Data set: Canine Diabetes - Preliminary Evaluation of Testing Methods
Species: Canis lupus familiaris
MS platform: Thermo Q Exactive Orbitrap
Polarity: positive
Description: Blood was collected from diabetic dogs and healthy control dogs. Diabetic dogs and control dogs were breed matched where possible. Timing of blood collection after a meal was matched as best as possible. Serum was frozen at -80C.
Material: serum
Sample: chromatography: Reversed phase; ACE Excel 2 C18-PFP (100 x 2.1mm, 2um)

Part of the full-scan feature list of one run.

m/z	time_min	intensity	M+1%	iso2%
584.730	0.69	5.0e5	-	-
702.646	0.69	4.9e5	-	-
646.683	0.69	4.4e5	-	-
444.718	0.69	4.0e5	-	-
396.788	0.69	4.0e5	-	-
328.801	0.69	3.9e5	-	-
466.727	0.69	3.7e5	-	-
476.756	0.69	3.7e5	-	-
512.705	0.69	3.5e5	-	-
704.642	0.69	3.4e5	-	-
580.692	0.69	3.2e5	-	-
692.616	0.69	3.1e5	-	-
624.629	0.69	2.9e5	-	-
456.698	0.69	2.9e5	-	-
522.734	0.69	2.8e5	-	-
752.572	0.69	2.8e5	-	-
820.558	0.69	2.8e5	-	-
502.676	0.69	2.4e5	-	-
760.606	0.69	2.4e5	-	-
592.673	0.69	2.2e5	-	-
638.651	0.69	2.2e5	-	-
628.622	0.69	2.0e5	-	-
754.568	0.69	2.0e5	-	-
696.609	0.69	2.0e5	-	-
536.712	0.69	1.9e5	-	-
594.671	0.69	1.8e5	-	-
822.555	0.69	1.8e5	-	-
584.641	0.69	1.7e5	-	-
888.546	0.69	1.7e5	-	-
818.565	0.69	1.7e5	-	-
90.999	0.69	1.6e5	-	-
518.740	0.69	1.3e6	-	-
282.823	0.69	1.3e6	-	-
290.854	0.69	1.0e6	-	-
350.810	0.69	8.3e5	-	-
348.813	0.69	7.7e5	-	-
340.781	0.69	7.7e5	-	-
292.851	0.69	7.4e5	-	-
358.842	0.69	6.4e5	-	-
406.771	0.69	5.8e5	-	-
114.893	0.69	5.5e5	-	-
360.839	0.69	5.4e5	-	-
634.658	0.69	5.1e5	-	-
418.797	0.69	4.9e5	-	-
164.909	0.69	4.4e5	-	-
762.602	0.69	3.0e5	-	-
468.725	0.69	2.8e5	-	-
772.630	0.69	2.8e5	-	-
642.690	0.69	2.6e5	-	-
284.001	0.69	2.6e5	-	-
464.730	0.69	2.6e5	-	-
526.684	0.69	2.6e5	-	-
458.696	0.69	2.2e5	-	-
100.917	0.69	2.2e5	-	-
602.701	0.69	2.0e5	-	-
700.648	0.69	1.9e5	-	-
812.526	0.69	1.8e5	-	-
486.784	0.69	1.8e5	-	-
750.576	0.69	1.8e5	-	-
544.743	0.69	1.7e5	-	-
532.717	0.69	1.7e5	-	-
522.689	0.69	1.6e5	-	-
280.826	0.69	1.2e6	-	-
355.057	0.69	8.5e5	-	-
268.027	0.69	7.7e5	-	-
255.977	0.69	7.3e5	-	-
408.768	0.69	6.7e5	-	-
336.014	0.69	5.2e5	-	-
265.087	0.69	5.1e5	-	-
183.110	0.69	3.1e5	-	-
165.987	0.69	2.8e5	-	-
534.714	0.69	2.8e5	-	-
238.841	0.69	2.6e5	-	-
245.948	0.69	2.3e5	-	-
474.759	0.69	2.2e5	-	-
240.838	0.69	2.1e5	-	-
524.685	0.69	2.1e5	-	-
187.990	0.69	2.0e5	-	-
166.906	0.69	1.9e5	-	-
202.068	0.69	1.8e5	-	-
478.753	0.69	1.7e5	-	-
285.988	0.69	1.6e5	-	-
177.024	0.70	9.3e5	-	-
179.090	0.70	9.0e5	-	-
135.977	0.70	3.6e5	-	-
185.959	0.70	3.0e5	-	-
396.743	0.70	3.0e5	-	-
138.052	0.70	2.6e5	-	-
79.990	0.70	1.9e5	-	-
211.141	0.70	8.1e5	-	-
209.090	0.70	4.7e5	-	-
271.039	0.70	3.9e5	-	-
152.068	0.70	3.8e5	-	-
558.638	0.70	3.6e5	-	-
496.686	0.70	2.7e5	-	-
556.641	0.70	2.7e5	-	-
614.599	0.70	2.1e5	-	-
560.635	0.70	1.8e5	-	-
616.596	0.70	1.7e5	-	-
293.878	0.70	1.7e5	-	-
275.959	0.70	1.6e5	-	-
434.689	0.70	1.2e6	-	-
488.654	0.70	1.2e6	-	-
260.814	0.70	1.1e6	-	-
376.731	0.70	1.1e6	-	-
274.791	0.70	9.9e5	-	-
428.698	0.70	9.7e5	-	-
214.836	0.70	9.3e5	-	-
212.838	0.70	9.2e5	-	-
492.648	0.70	8.9e5	-	-
318.772	0.70	8.8e5	-	-
330.752	0.70	8.7e5	-	-
154.880	0.70	8.5e5	-	-
390.708	0.70	7.6e5	-	-
388.710	0.70	7.2e5	-	-
446.669	0.70	6.9e5	-	-
328.755	0.70	6.4e5	-	-
332.749	0.70	6.2e5	-	-
448.667	0.70	6.1e5	-	-
550.607	0.70	6.0e5	-	-
257.998	0.70	4.0e5	-	-
112.037	0.70	3.3e5	-	-
334.746	0.70	2.6e5	-	-
378.728	0.70	2.5e5	-	-
276.788	0.70	2.0e5	-	-
237.972	0.70	1.9e5	-	-
323.888	0.70	1.8e5	-	-
265.930	0.70	1.8e5	-	-
176.115	0.71	1.2e6	-	-
494.841	0.71	9.0e5	-	-
224.112	0.71	7.2e5	-	-
157.073	0.71	6.8e5	-	-
496.839	0.71	6.4e5	-	-
285.902	0.71	5.9e5	-	-
227.943	0.71	5.4e5	-	-
207.971	0.71	4.5e5	-	-
70.065	0.71	4.0e5	-	-
287.899	0.71	3.2e5	-	-
345.857	0.71	2.8e5	-	-
343.860	0.71	2.8e5	-	-
109.076	0.71	2.4e5	-	-
229.940	0.71	2.3e5	-	-
138.102	0.71	2.1e5	-	-
158.092	0.71	2.0e5	-	-
308.953	0.71	1.0e6	-	-
250.995	0.71	9.9e5	-	-
364.915	0.71	9.2e5	-	-
366.912	0.71	9.0e5	-	-
259.027	0.71	6.0e5	-	-
221.987	0.71	5.6e5	-	-
172.057	0.71	5.5e5	-	-
424.870	0.71	5.2e5	-	-
322.963	0.71	5.0e5	-	-
380.921	0.71	4.5e5	-	-
316.985	0.71	4.1e5	-	-
255.059	0.71	3.2e5	-	-
174.123	0.71	3.1e5	-	-
482.829	0.71	2.9e5	-	-
422.873	0.71	2.9e5	-	-
328.997	0.71	2.9e5	-	-
264.972	0.71	2.6e5	-	-
184.072	0.71	2.5e5	-	-
480.832	0.71	2.0e5	-	-
368.909	0.71	2.0e5	-	-
426.867	0.71	2.0e5	-	-
171.981	0.71	1.8e5	-	-
85.028	0.71	1.2e6	-	-
207.013	0.71	1.2e6	-	-
150.076	0.71	1.1e6	-	-
225.034	0.71	8.7e5	-	-
429.062	0.71	6.3e5	-	-
350.049	0.71	4.5e5	-	-
180.003	0.71	1.9e5	-	-
408.006	0.71	1.9e5	-	-
322.931	0.71	1.7e5	-	-
359.090	0.72	1.3e6	-	-
271.077	0.72	5.7e5	-	-
371.103	0.72	5.3e5	-	-
316.054	0.72	4.5e5	-	-
417.049	0.72	4.3e5	-	-
214.056	0.72	4.2e5	-	-
338.035	0.72	3.9e5	-	-
244.078	0.72	3.9e5	-	-
88.039	0.72	2.9e5	-	-
124.897	0.72	2.3e5	-	-
203.354	0.72	1.6e5	-	-
337.108	0.72	1.0e6	-	-
527.140	0.72	2.7e5	-	-
256.102	0.72	1.8e5	-	-
115.075	0.72	8.7e5	-	-
187.030	0.72	7.3e5	-	-
157.122	0.72	4.5e5	-	-
215.069	0.72	1.8e5	-	-
439.127	0.72	1.7e5	-	-
99.080	0.72	1.6e5	-	-
202.747	0.72	1.6e5	-	-
171.089	0.73	1.2e6	-	-
265.069	0.73	6.8e5	-	-
349.121	0.73	6.1e5	-	-
114.562	0.73	5.0e5	-	-
204.086	0.73	4.6e5	-	-
206.124	0.73	4.0e5	-	-
205.067	0.73	2.8e5	-	-
100.039	0.73	2.6e5	-	-
134.045	0.73	2.3e5	-	-
131.047	0.73	2.3e5	-	-
81.044	0.73	2.1e5	-	-
116.052	0.73	2.1e5	-	-
141.127	0.73	1.9e5	-	-
158.173	0.73	1.8e5	-	-
338.141	0.73	1.7e5	-	-
342.138	0.73	3.7e5	-	-
96.068	0.73	3.7e5	-	-
111.080	0.73	3.3e5	-	-
168.065	0.73	2.5e5	-	-
168.827	0.73	1.9e5	-	-
343.123	0.73	1.8e5	-	-
95.085	0.73	1.7e5	-	-
167.021	0.73	3.6e5	-	-
293.144	0.73	2.4e5	-	-
157.133	0.73	2.2e5	-	-
210.087	0.73	2.0e5	-	-
222.097	0.73	1.6e5	-	-
144.065	0.74	1.3e6	6	-
109.028	0.74	7.6e5	-	-
186.035	0.74	5.1e5	-	-
115.039	0.74	4.3e5	-	-
119.081	0.74	3.4e5	-	-
337.171	0.74	2.6e5	-	-
290.075	0.74	2.4e5	-	-
247.059	0.74	1.8e5	-	-
169.287	0.74	1.8e5	-	-
141.066	0.74	4.3e5	-	-
357.106	0.74	4.2e5	-	-
106.086	0.74	1.9e5	-	-
103.058	0.74	1.8e5	-	-
154.047	0.74	1.0e6	-	-
174.019	0.74	9.1e5	-	-
117.055	0.74	8.3e5	-	-
129.066	0.74	2.5e5	-	-
390.104	0.74	7.4e5	-	-
407.074	0.74	1.8e5	-	-
296.065	0.75	3.7e5	-	-
274.089	0.75	3.3e5	-	-
332.144	0.75	2.7e5	-	-
234.097	0.75	2.2e5	-	-
252.107	0.75	5.6e5	-	-
177.123	0.75	3.3e5	-	-
468.140	0.75	2.9e5	-	-
263.085	0.75	2.7e5	-	-
184.108	0.75	2.1e5	-	-
229.049	0.75	1.7e5	-	-
205.154	0.75	1.1e6	-	-
263.111	0.75	7.7e5	12	-
240.131	0.75	5.8e5	-	-
334.103	0.75	3.7e5	-	-
331.112	0.75	2.4e5	-	-
154.134	0.75	2.3e5	-	-
312.121	0.75	2.0e5	-	-
376.083	0.75	1.7e5	-	-
170.025	0.76	3.2e5	-	-
175.082	0.76	1.7e5	-	-
83.022	0.76	8.1e5	-	-
220.105	0.76	4.0e5	-	-
302.134	0.76	2.3e5	-	-
210.967	0.76	1.8e5	-	-
214.058	0.76	1.2e6	6	8
353.080	0.76	8.5e5	14	11
170.042	0.76	6.1e5	-	-
178.107	0.76	4.4e5	-	-
102.066	0.76	3.0e5	-	-
205.024	0.76	2.0e5	-	-
105.074	0.76	1.7e5	-	-
363.130	0.77	4.6e5	-	-
373.180	0.77	4.3e5	17	-
358.207	0.77	3.9e5	-	-
331.096	0.77	2.7e5	-	-
265.121	0.77	2.2e5	-	-
173.055	0.77	1.7e5	-	-
309.128	0.77	1.3e6	14	-
164.128	0.77	1.3e6	-	-
306.212	0.77	1.3e6	17	-
156.042	0.77	1.1e6	-	-
305.113	0.77	9.6e5	11	-
315.163	0.77	9.2e5	-	-
210.016	0.77	8.3e5	8	6
305.217	0.77	7.3e5	-	-
180.043	0.77	3.6e5	-	-
265.022	0.77	3.3e5	-	-
144.992	0.77	3.2e5	-	-
351.197	0.77	2.4e5	-	-
237.180	0.77	1.6e5	-	-
149.026	0.78	9.4e5	8	7
220.066	0.78	7.0e5	-	-
75.044	0.78	5.6e5	-	-
74.023	0.78	3.6e5	-	-
201.983	0.78	2.5e5	-	-
282.118	0.78	2.2e5	-	-
186.073	0.78	2.2e5	-	-
341.148	0.78	2.0e5	-	-
217.129	0.78	1.6e5	-	-
385.112	0.78	1.6e5	-	-
281.206	0.78	5.7e5	-	-
177.099	0.78	3.7e5	-	-
91.039	0.78	3.3e5	-	-
86.060	0.78	3.0e5	-	-
137.044	0.78	2.9e5	-	-
70.065	0.78	2.6e5	-	-
171.149	0.78	1.8e5	-	-
143.106	0.78	5.7e5	-	-
273.120	0.78	2.8e5	-	-
125.059	0.78	2.7e5	-	-
133.097	0.78	2.0e5	-	-
114.091	0.78	1.6e5	-	-
296.046	0.78	1.6e5	-	-
75.026	0.78	1.6e5	-	-
115.036	0.79	1.3e6	-	-
113.071	0.79	5.0e5	-	-
74.023	0.79	3.6e5	-	-
172.956	0.79	3.4e5	-	-
149.940	0.79	2.4e5	-	-
334.207	0.79	1.7e5	-	-
117.066	0.79	1.1e6	-	-
177.007	0.79	8.3e5	-	-
113.035	0.79	2.7e5	-	-
131.930	0.79	2.3e5	-	-
192.979	0.79	1.6e5	-	-
95.523	0.79	3.0e5	-	-
99.055	0.79	2.9e5	-	-
139.531	0.79	2.7e5	-	-
113.096	0.79	2.6e5	-	-
198.043	0.79	2.3e5	-	-
87.044	0.80	5.7e5	-	-
148.096	0.80	4.4e5	-	-
106.050	0.80	3.7e5	-	-
238.991	0.80	3.3e5	-	-
163.071	0.80	2.3e5	-	-
85.065	0.80	2.2e5	-	-
149.034	0.80	1.9e5	-	-
122.032	0.80	1.9e5	-	-
285.118	0.80	1.7e5	-	-
203.015	0.80	6.9e5	-	-
243.003	0.80	4.7e5	-	-
178.024	0.80	3.6e5	-	-
145.026	0.80	3.4e5	-	-
248.946	0.80	2.4e5	-	-
70.012	0.80	2.2e5	-	-
352.243	0.80	6.1e5	16	-
160.048	0.80	4.1e5	-	-
153.091	0.80	2.0e5	-	-
317.095	0.80	2.0e5	-	-
130.008	0.80	1.7e5	-	-
128.521	0.81	1.2e6	-	-
137.527	0.81	7.5e5	-	-
113.032	0.81	7.2e5	-	-
89.035	0.81	2.7e5	-	-
310.112	0.81	2.6e5	-	-
132.102	0.81	2.6e5	-	-
117.466	0.81	2.3e5	-	-
118.711	0.81	2.1e5	-	-
202.038	0.81	2.0e5	-	-
227.060	0.81	2.0e5	-	-
131.056	0.81	5.7e5	-	-
148.038	0.81	3.3e5	-	-
73.040	0.81	2.5e5	-	-
257.046	0.81	2.5e5	-	-
178.089	0.81	4.6e5	-	-
407.071	0.81	3.3e5	-	-
222.096	0.81	2.4e5	-	-
252.067	0.81	2.4e5	-	-
237.107	0.81	2.3e5	-	-
218.149	0.81	2.2e5	-	-
413.014	0.81	1.8e5	-	-
88.521	0.81	1.8e5	-	-
177.159	0.81	1.6e5	-	-
260.058	0.82	7.0e5	24	-
114.055	0.82	5.0e5	-	-
102.970	0.82	3.1e5	-	-
225.107	0.82	2.4e5	-	-
167.048	0.82	2.1e5	-	-
171.101	0.82	2.0e5	-	-
160.096	0.82	1.9e5	-	-
181.538	0.82	1.8e5	-	-
147.036	0.82	1.7e5	-	-
146.081	0.82	1.1e6	-	-
189.023	0.82	3.8e5	-	-
213.567	0.82	3.6e5	-	-
274.081	0.82	3.0e5	-	-
180.069	0.82	2.7e5	-	-
361.064	0.82	2.7e5	-	-
190.042	0.82	2.4e5	-	-
105.104	0.82	2.4e5	-	-
377.037	0.82	2.3e5	-	-
328.105	0.82	2.1e5	-	-
229.070	0.82	2.0e5	-	-
271.056	0.82	1.9e5	-	-
188.091	0.82	1.8e5	-	-
271.557	0.82	1.8e5	-	-
184.063	0.82	3.6e5	-	-
254.971	0.82	3.3e5	-	-
